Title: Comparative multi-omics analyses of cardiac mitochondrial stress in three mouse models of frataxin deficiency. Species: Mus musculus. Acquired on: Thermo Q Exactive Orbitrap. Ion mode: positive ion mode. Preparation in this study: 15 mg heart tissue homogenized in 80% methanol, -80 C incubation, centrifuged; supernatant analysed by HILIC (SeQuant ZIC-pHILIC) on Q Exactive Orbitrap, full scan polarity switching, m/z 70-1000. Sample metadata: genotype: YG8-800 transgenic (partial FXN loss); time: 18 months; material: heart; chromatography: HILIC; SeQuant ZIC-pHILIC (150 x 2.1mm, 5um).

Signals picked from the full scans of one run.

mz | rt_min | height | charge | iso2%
178.122 | 6.67 | 8.4e5 | - | -
76.076 | 6.69 | 3.8e6 | - | -
258.169 | 6.69 | 5.8e5 | 1 | -
76.076 | 6.72 | 5.4e6 | - | -
262.164 | 6.74 | 5.7e6 | 1 | 1
166.086 | 6.76 | 1.7e7 | 1 | -
120.081 | 6.76 | 5.8e6 | 1 | -
210.050 | 6.76 | 9.3e5 | 1 | -
151.144 | 6.80 | 1.9e7 | 1 | -
76.076 | 6.80 | 1.0e7 | 1 | -
152.147 | 6.80 | 1.2e6 | 1 | -
95.060 | 6.84 | 5.4e5 | - | -
81.045 | 6.86 | 1.6e6 | - | -
86.096 | 6.86 | 5.2e5 | - | -
215.139 | 6.89 | 8.5e5 | 1 | -
196.133 | 6.91 | 3.2e6 | - | -
95.060 | 6.93 | 5.0e5 | - | -
171.149 | 6.95 | 1.4e6 | - | -
204.110 | 6.95 | 8.7e5 | - | -
204.123 | 6.99 | 3.2e8 | 1 | 1
83.060 | 6.99 | 4.9e6 | - | -
407.238 | 6.99 | 4.0e6 | 1 | 3
81.045 | 6.99 | 1.4e6 | - | -
205.121 | 6.99 | 1.2e6 | - | -
173.128 | 6.99 | 4.6e5 | 1 | -
132.102 | 7.01 | 2.2e7 | 1 | -
226.104 | 7.01 | 2.6e6 | 1 | -
86.096 | 7.01 | 2.1e6 | 1 | -
144.102 | 7.01 | 8.1e5 | 1 | -
85.028 | 7.01 | 7.9e5 | 1 | -
176.066 | 7.01 | 5.4e5 | 1 | -
133.105 | 7.03 | 1.3e6 | 1 | -
114.091 | 7.03 | 1.1e6 | - | -
145.049 | 7.03 | 6.1e5 | 1 | -
136.075 | 7.05 | 7.0e5 | 1 | -
83.060 | 7.07 | 4.7e6 | - | -
321.201 | 7.07 | 6.9e5 | 1 | -
182.048 | 7.09 | 1.1e6 | 1 | 5
136.075 | 7.13 | 7.4e5 | 1 | -
118.086 | 7.18 | 9.5e7 | 1 | -
119.089 | 7.18 | 5.5e6 | 1 | -
140.068 | 7.18 | 2.9e6 | 1 | -
257.146 | 7.18 | 1.6e6 | 1 | -
123.055 | 7.18 | 7.1e5 | - | -
152.107 | 7.18 | 6.1e5 | 1 | -
176.139 | 7.20 | 6.5e6 | 1 | 14
137.046 | 7.26 | 1.1e7 | 1 | -
269.087 | 7.26 | 3.9e6 | 1 | 1
218.138 | 7.26 | 1.2e6 | 1 | -
559.150 | 7.26 | 1.0e6 | 1 | 4
291.069 | 7.28 | 7.1e6 | 1 | 1
220.117 | 7.28 | 7.0e6 | 1 | 1
242.099 | 7.28 | 5.1e6 | 1 | 1
307.043 | 7.28 | 1.4e6 | 1 | 6
332.096 | 7.28 | 1.0e6 | 1 | -
248.149 | 7.34 | 5.0e7 | 1 | 1
132.102 | 7.34 | 1.2e7 | 1 | -
155.054 | 7.34 | 2.6e6 | 1 | -
86.096 | 7.34 | 1.2e6 | 1 | -
138.055 | 7.34 | 4.8e5 | - | -
212.128 | 7.38 | 7.0e5 | 1 | -
176.128 | 7.42 | 5.8e6 | 1 | -
162.076 | 7.45 | 9.2e5 | 1 | -
81.045 | 7.49 | 1.2e6 | - | -
171.076 | 7.49 | 9.5e5 | - | -
138.055 | 7.51 | 7.4e6 | 1 | -
128.953 | 7.51 | 5.9e5 | - | -
171.076 | 7.56 | 1.1e6 | 1 | -
166.086 | 7.62 | 4.8e6 | 1 | -
205.097 | 7.71 | 2.9e6 | 1 | -
188.070 | 7.71 | 1.8e6 | 1 | -
244.092 | 7.71 | 1.3e6 | 1 | 56
112.050 | 7.71 | 1.1e6 | 1 | -
165.051 | 7.71 | 1.0e6 | - | -
266.074 | 7.73 | 1.9e6 | 1 | -
83.060 | 7.75 | 3.2e6 | - | -
133.032 | 7.75 | 1.3e6 | 1 | 3
150.058 | 7.77 | 1.1e7 | 1 | 4
83.060 | 7.79 | 2.8e6 | - | -
130.159 | 7.79 | 8.4e5 | - | -
141.066 | 7.90 | 1.5e6 | 1 | -
74.096 | 7.92 | 5.6e5 | 1 | -
166.107 | 7.94 | 3.5e6 | 1 | 1
196.097 | 7.99 | 1.8e6 | 1 | -
227.086 | 8.01 | 3.1e6 | 1 | -
104.070 | 8.01 | 1.9e6 | 1 | -
130.086 | 8.07 | 2.4e6 | 1 | -
176.128 | 8.07 | 2.3e6 | 1 | -
88.076 | 8.07 | 4.9e5 | 1 | -
184.064 | 8.19 | 1.3e6 | 1 | 4
171.112 | 8.19 | 8.3e5 | - | -
104.107 | 8.22 | 2.5e6 | - | -
189.073 | 8.24 | 1.8e6 | 1 | -
168.102 | 8.24 | 9.2e5 | 1 | -
194.117 | 8.24 | 6.8e5 | - | -
234.076 | 8.26 | 1.2e6 | - | -
182.117 | 8.26 | 7.6e5 | - | -
118.086 | 8.28 | 1.5e7 | 1 | -
104.107 | 8.28 | 1.3e7 | - | -
119.089 | 8.28 | 8.4e5 | 1 | -
